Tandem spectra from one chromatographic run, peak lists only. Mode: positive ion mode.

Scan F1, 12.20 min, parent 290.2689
|m/z|Abundance|
|-----|-----|
|55.976|86|
|56.974|135|
|57.996|95|
|59.958|41|
|71.098|38|
|74.070|92|
|81.027|48|
|85.940|37|
|95.029|77|
|98.953|83|
|102.077|89|
|109.124|31|
|118.131|94|
|121.048|64|
|122.014|228|
|123.101|60|
|143.052|41|
|145.089|89|
|166.945|29|
|168.102|60|
|178.149|38|
|201.985|58|
|234.195|228|
|242.235|1000|
|244.077|41|
|248.113|42|
|261.950|30|
|272.198|106|

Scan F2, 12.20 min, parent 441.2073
|m/z|Abundance|
|-----|-----|
|73.022|34|
|90.979|37|
|119.095|1000|
|133.047|49|
|148.985|78|
|166.831|37|
|167.174|23|
|221.097|174|
|238.981|257|
|284.884|43|
|298.937|39|
|299.339|22|
|355.244|33|

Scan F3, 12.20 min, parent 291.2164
|m/z|Abundance|
|-----|-----|
|54.944|74|
|57.005|410|
|83.019|77|
|85.100|119|
|105.025|89|
|109.010|97|
|111.137|71|
|119.138|105|
|120.975|1000|
|123.065|145|
|135.171|70|
|137.060|68|
|159.111|75|
|161.202|98|
|165.108|91|
|171.166|66|
|175.106|64|
|179.043|80|
|189.152|74|
|197.107|422|
|212.974|79|
|217.023|107|
|231.196|66|
|235.189|64|
|243.209|201|
|245.130|66|
|263.126|74|
|273.152|225|

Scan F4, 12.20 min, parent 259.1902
|m/z|Abundance|
|-----|-----|
|57.016|710|
|68.964|256|
|86.939|173|
|94.974|364|
|99.082|1000|
|109.041|347|
|110.984|646|
|117.049|176|
|119.017|254|
|121.092|312|
|128.992|442|
|133.112|470|
|142.114|192|
|145.120|306|
|146.875|345|
|156.930|270|
|159.153|320|
|160.964|190|
|174.995|499|
|180.974|174|
|185.087|222|
|199.217|218|
|201.050|388|
|202.951|336|
|213.154|421|
|215.010|343|
|217.037|343|
|241.133|592|

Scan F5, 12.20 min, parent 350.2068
|m/z|Abundance|
|-----|-----|
|74.078|171|
|80.978|129|
|82.983|55|
|94.877|61|
|99.105|299|
|123.073|135|
|133.030|409|
|135.122|198|
|136.994|82|
|142.020|120|
|143.012|386|
|147.121|166|
|148.152|106|
|159.093|44|
|171.104|622|
|172.046|49|
|193.956|49|
|202.068|163|
|209.247|88|
|228.903|47|
|230.041|60|
|247.940|44|
|250.100|139|
|273.125|57|
|290.183|49|
|292.104|59|
|332.271|91|
|350.204|1000|

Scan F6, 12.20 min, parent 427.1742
|m/z|Abundance|
|-----|-----|
|56.912|100|
|69.049|24|
|71.035|147|
|81.052|32|
|97.099|35|
|111.079|25|
|121.122|133|
|133.053|60|
|139.111|331|
|149.115|28|
|157.003|27|
|167.114|24|
|185.050|262|
|202.120|20|
|203.076|1000|

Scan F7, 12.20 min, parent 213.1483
|m/z|Abundance|
|-----|-----|
|42.911|216|
|54.892|574|
|57.036|698|
|66.913|210|
|68.992|1000|
|73.017|115|
|82.995|348|
|84.969|145|
|95.129|328|
|97.047|243|
|99.059|678|
|107.057|176|
|109.135|304|
|111.103|248|
|121.122|243|
|123.066|127|
|126.050|258|
|127.961|106|
|131.122|199|
|135.071|176|
|139.018|162|
|141.098|497|
|143.016|233|
|157.027|396|
|167.012|172|
|171.071|265|
|185.091|190|
|195.158|291|

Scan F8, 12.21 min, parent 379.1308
|m/z|Abundance|
|-----|-----|
|56.996|675|
|67.058|281|
|81.098|802|
|83.070|317|
|84.034|516|
|85.056|950|
|89.063|309|
|95.026|352|
|97.095|308|
|98.948|350|
|119.112|388|
|121.013|379|
|123.057|1000|
|128.990|354|
|133.125|806|
|143.087|798|
|145.015|369|
|193.075|376|
|202.052|831|
|216.178|326|
|232.024|894|
|250.075|936|
|284.802|668|
|301.160|353|
|315.187|314|
|319.065|659|
|321.239|283|
|361.169|444|

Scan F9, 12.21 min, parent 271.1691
|m/z|Abundance|
|-----|-----|
|56.962|328|
|69.058|219|
|70.977|253|
|81.092|297|
|83.088|209|
|105.061|116|
|107.141|112|
|109.045|394|
|111.105|113|
|121.116|120|
|123.063|206|
|135.169|137|
|137.100|106|
|142.171|259|
|144.969|131|
|147.084|138|
|149.064|153|
|159.023|256|
|161.114|133|
|173.108|120|
|197.078|225|
|201.162|137|
|211.178|186|
|215.076|156|
|225.001|106|
|229.115|199|
|253.084|235|
|271.169|1000|

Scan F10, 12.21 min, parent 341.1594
|m/z|Abundance|
|-----|-----|
|54.975|109|
|56.974|248|
|60.042|137|
|69.011|77|
|72.961|500|
|73.960|152|
|81.001|98|
|84.042|73|
|85.078|1000|
|86.051|163|
|87.967|85|
|91.109|543|
|92.044|164|
|97.059|95|
|99.097|236|
|99.996|132|
|123.092|186|
|133.065|187|
|139.131|72|
|144.877|105|
|149.068|97|
|177.066|74|
|202.008|80|
|216.092|108|
|216.902|83|
|219.176|78|
|283.146|120|
|326.018|260|

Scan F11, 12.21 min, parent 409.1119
|m/z|Abundance|
|-----|-----|
|57.076|72|
|83.006|82|
|97.102|81|
|105.112|81|
|112.978|67|
|118.980|72|
|120.923|101|
|123.129|131|
|143.126|65|
|146.973|82|
|164.866|125|
|202.156|94|
|210.760|69|
|218.227|73|
|228.964|957|
|230.986|73|
|233.110|81|
|236.846|84|
|245.144|172|
|269.258|90|
|271.077|1000|
|293.011|65|
|332.016|71|
|345.110|72|
|348.992|155|
|363.234|109|
|366.273|110|
|391.360|103|

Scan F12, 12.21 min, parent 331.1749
|m/z|Abundance|
|-----|-----|
|54.955|42|
|56.991|89|
|80.976|70|
|83.098|55|
|91.003|58|
|92.111|68|
|94.983|58|
|99.009|1000|
|101.055|73|
|108.053|441|
|111.133|48|
|121.064|48|
|133.047|42|
|139.044|47|
|149.001|104|
|160.938|51|
|174.933|123|
|176.945|63|
|197.117|77|
|223.095|45|
|228.919|323|
|238.082|90|
|241.889|43|
|271.071|227|
|275.337|58|
|278.165|41|
|285.196|39|
|313.087|107|

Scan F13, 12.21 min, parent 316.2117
|m/z|Abundance|
|-----|-----|
|54.958|47|
|56.955|77|
|61.970|26|
|81.107|66|
|83.988|24|
|84.983|103|
|102.076|375|
|107.069|24|
|112.052|20|
|113.029|22|
|115.042|42|
|121.096|49|
|123.122|194|
|128.009|29|
|139.040|44|
|140.035|30|
|150.058|56|
|159.076|134|
|176.078|281|
|184.083|33|
|188.041|44|
|203.028|31|
|215.178|25|
|216.095|1000|
|227.006|28|
|228.035|30|
|260.205|59|
|298.046|27|

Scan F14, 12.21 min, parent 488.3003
|m/z|Abundance|
|-----|-----|
|57.986|42|
|74.025|771|
|82.994|20|
|94.891|26|
|99.067|35|
|100.957|23|
|102.003|38|
|107.020|39|
|119.088|1000|
|120.095|364|
|121.095|72|
|123.141|39|
|129.025|34|
|133.088|85|
|135.038|180|
|136.094|126|
|142.099|23|
|146.994|23|
|177.030|25|
|202.235|22|
|281.168|39|
|390.229|29|
|402.050|32|
|415.224|28|
|416.121|56|
|417.030|34|
|472.209|21|

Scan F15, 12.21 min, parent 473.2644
|m/z|Abundance|
|-----|-----|
|58.955|40|
|60.002|513|
|60.969|68|
|68.921|22|
|91.039|21|
|119.087|1000|
|120.023|272|
|123.152|43|
|128.987|21|
|132.996|59|
|135.064|105|
|136.032|73|
|171.972|35|
|281.069|21|
|282.100|28|
|415.164|22|
|416.166|103|
|458.134|27|

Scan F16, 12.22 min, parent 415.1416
|m/z|Abundance|
|-----|-----|
|118.946|1000|
|129.143|43|
|133.137|284|
|135.118|457|

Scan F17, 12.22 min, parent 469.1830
|m/z|Abundance|
|-----|-----|
|57.918|188|
|80.966|112|
|83.032|236|
|86.072|136|
|99.973|124|
|102.054|395|
|123.120|591|
|133.091|422|
|140.184|171|
|165.104|109|
|182.111|213|
|184.019|285|
|202.045|651|
|216.103|237|
|226.957|146|
|285.128|121|
|291.970|110|
|293.309|158|
|297.047|142|
|313.042|429|
|319.134|1000|
|321.079|395|
|391.824|112|
|397.733|333|
|409.346|152|
|434.520|111|
|439.468|117|
|451.299|183|

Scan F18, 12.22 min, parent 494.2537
|m/z|Abundance|
|-----|-----|
|80.009|1000|
|81.040|71|
|95.001|52|
|99.044|59|
|102.078|71|
|119.068|491|
|123.029|159|
|135.110|336|
|142.977|51|
|179.031|65|
|182.106|52|
|183.991|138|
|202.220|93|
|223.137|44|
|250.817|49|
|251.208|117|
|285.061|120|
|295.162|64|
|298.165|42|
|299.249|40|
|304.040|39|
|325.730|52|
|335.318|79|
|341.190|51|
|402.120|53|
|458.278|52|
|476.227|42|
|477.157|42|

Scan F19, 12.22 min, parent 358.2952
|m/z|Abundance|
|-----|-----|
|54.924|56|
|81.006|21|
|85.089|50|
|99.037|1000|
|135.085|44|
|161.081|71|
|191.084|420|
|225.088|46|
|269.093|137|

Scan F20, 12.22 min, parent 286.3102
|m/z|Abundance|
|-----|-----|
|57.001|32|
|68.983|49|
|84.028|35|
|112.042|68|
|135.017|164|
|143.082|35|
|170.950|43|
|173.037|30|
|201.085|1000|
|268.194|34|

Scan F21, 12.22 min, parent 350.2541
|m/z|Abundance|
|-----|-----|
|72.940|56|
|74.100|114|
|99.035|215|
|105.036|95|
|109.027|103|
|112.997|112|
|115.039|95|
|121.133|82|
|123.079|158|
|133.026|525|
|135.026|75|
|143.136|321|
|144.115|57|
|147.077|75|
|149.865|59|
|158.994|104|
|171.062|1000|
|184.079|91|
|202.024|256|
|215.911|56|
|243.073|66|
|244.310|54|
|249.949|65|
|291.188|75|
|304.232|59|
|308.086|58|
|331.982|70|
|332.302|59|

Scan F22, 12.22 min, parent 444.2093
|m/z|Abundance|
|-----|-----|
|56.986|54|
|71.025|119|
|119.125|135|
|120.088|71|
|121.093|57|
|139.130|144|
|149.098|23|
|167.058|29|
|185.088|259|
|203.094|1000|
|221.011|30|
|222.063|28|
|239.023|42|
|240.081|35|

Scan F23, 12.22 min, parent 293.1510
|m/z|Abundance|
|-----|-----|
|57.988|64|
|58.979|104|
|69.047|83|
|81.023|95|
|95.092|94|
|101.086|1000|
|102.075|206|
|109.063|120|
|110.943|68|
|123.016|597|
|133.134|75|
|134.992|89|
|139.118|76|
|149.010|207|
|152.887|97|
|160.986|66|
|191.040|67|
|193.180|68|
|197.060|91|
|201.919|94|
|202.246|79|
|209.141|74|
|218.983|138|
|233.148|88|
|237.066|113|
|257.062|85|
|265.214|94|
|275.161|133|

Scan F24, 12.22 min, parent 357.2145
|m/z|Abundance|
|-----|-----|
|56.893|214|
|73.048|991|
|74.978|205|
|81.011|179|
|85.032|678|
|85.955|228|
|91.065|911|
|91.974|166|
|93.016|248|
|99.016|269|
|107.080|155|
|109.099|160|
|111.054|209|
|121.091|188|
|123.092|395|
|142.997|661|
|158.984|240|
|202.068|155|
|213.930|169|
|215.061|162|
|216.137|302|
|250.027|187|
|255.018|160|
|283.146|332|
|285.833|225|
|287.000|1000|
|297.346|177|
|339.136|288|

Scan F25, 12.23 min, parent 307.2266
|m/z|Abundance|
|-----|-----|
|56.956|219|
|59.017|964|
|81.028|116|
|82.990|167|
|85.093|109|
|95.083|216|
|99.039|187|
|107.020|169|
|109.112|122|
|111.013|137|
|115.025|156|
|121.010|1000|
|123.124|263|
|137.073|92|
|149.017|258|
|159.004|119|
|161.052|105|
|162.997|155|
|164.973|116|
|197.032|165|
|212.996|388|
|229.156|99|
|232.916|112|
|245.285|93|
|261.158|171|
|265.121|131|
|271.260|121|
|289.208|551|

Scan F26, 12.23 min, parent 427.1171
|m/z|Abundance|
|-----|-----|
|56.960|102|
|69.039|21|
|71.011|138|
|81.047|31|
|97.112|39|
|121.104|143|
|133.142|50|
|139.104|287|
|149.156|31|
|157.065|31|
|167.128|24|
|185.101|267|
|203.216|1000|
|203.991|22|

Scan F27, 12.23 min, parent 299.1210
|m/z|Abundance|
|-----|-----|
|54.946|187|
|57.027|215|
|67.042|102|
|69.029|219|
|70.985|166|
|73.038|74|
|80.936|125|
|83.064|163|
|85.055|154|
|97.069|113|
|107.016|116|
|109.086|95|
|117.019|132|
|120.927|96|
|123.051|125|
|133.019|545|
|134.098|248|
|135.097|367|
|144.980|78|
|147.071|88|
|165.040|256|
|211.145|149|
|227.107|70|
|229.023|104|
|263.209|81|
|281.146|1000|
|282.896|174|
|284.938|84|

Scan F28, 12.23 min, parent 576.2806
|m/z|Abundance|
|-----|-----|
|80.870|48|
|102.071|207|
|119.122|1000|
|123.102|192|
|128.879|102|
|133.033|130|
|144.959|48|
|162.001|114|
|202.144|365|
|217.131|40|
|233.960|51|
|285.031|68|
|300.115|53|
|324.019|52|
|334.821|97|
|368.671|47|
|375.882|188|
|384.660|44|
|385.030|42|
|404.207|47|
|434.476|55|
|476.558|89|
|485.283|138|
|510.604|101|
|526.426|45|
|558.173|77|
|558.527|110|
|559.156|69|

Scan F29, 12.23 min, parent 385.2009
|m/z|Abundance|
|-----|-----|
|70.990|36|
|73.039|36|
|83.007|52|
|91.079|94|
|100.983|37|
|120.099|94|
|121.043|50|
|148.983|100|
|151.012|47|
|166.996|95|
|168.990|37|
|174.984|229|
|221.024|66|
|223.126|115|
|225.042|119|
|226.112|60|
|227.034|289|
|229.046|42|
|231.026|95|
|239.173|77|
|240.259|29|
|241.113|153|
|246.052|38|
|275.003|69|
|297.040|53|
|299.090|50|
|301.129|43|
|331.101|1000|

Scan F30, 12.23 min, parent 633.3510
|m/z|Abundance|
|-----|-----|
|83.075|257|
|119.095|811|
|121.006|236|
|123.071|1000|
|133.138|556|
|135.959|365|
|156.962|275|
|183.876|288|
|188.942|271|
|201.899|333|
|216.110|715|
|217.266|351|
|219.067|274|
|220.267|691|
|242.861|243|
|288.182|304|
|317.865|256|
|321.190|387|
|326.219|376|
|420.184|390|
|440.073|584|
|488.771|251|
|507.437|300|
|527.824|257|
|538.722|275|
|540.352|327|
|588.418|351|
|598.209|235|

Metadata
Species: Homo sapiens
Instrument: Orbitrap Eclipse
Preparation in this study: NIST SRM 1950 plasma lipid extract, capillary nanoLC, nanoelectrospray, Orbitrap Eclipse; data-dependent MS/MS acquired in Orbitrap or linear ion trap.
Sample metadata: material: plasma (NIST SRM 1950 reference material); method: MS/MS in quadrupole linear ion trap
Dataset: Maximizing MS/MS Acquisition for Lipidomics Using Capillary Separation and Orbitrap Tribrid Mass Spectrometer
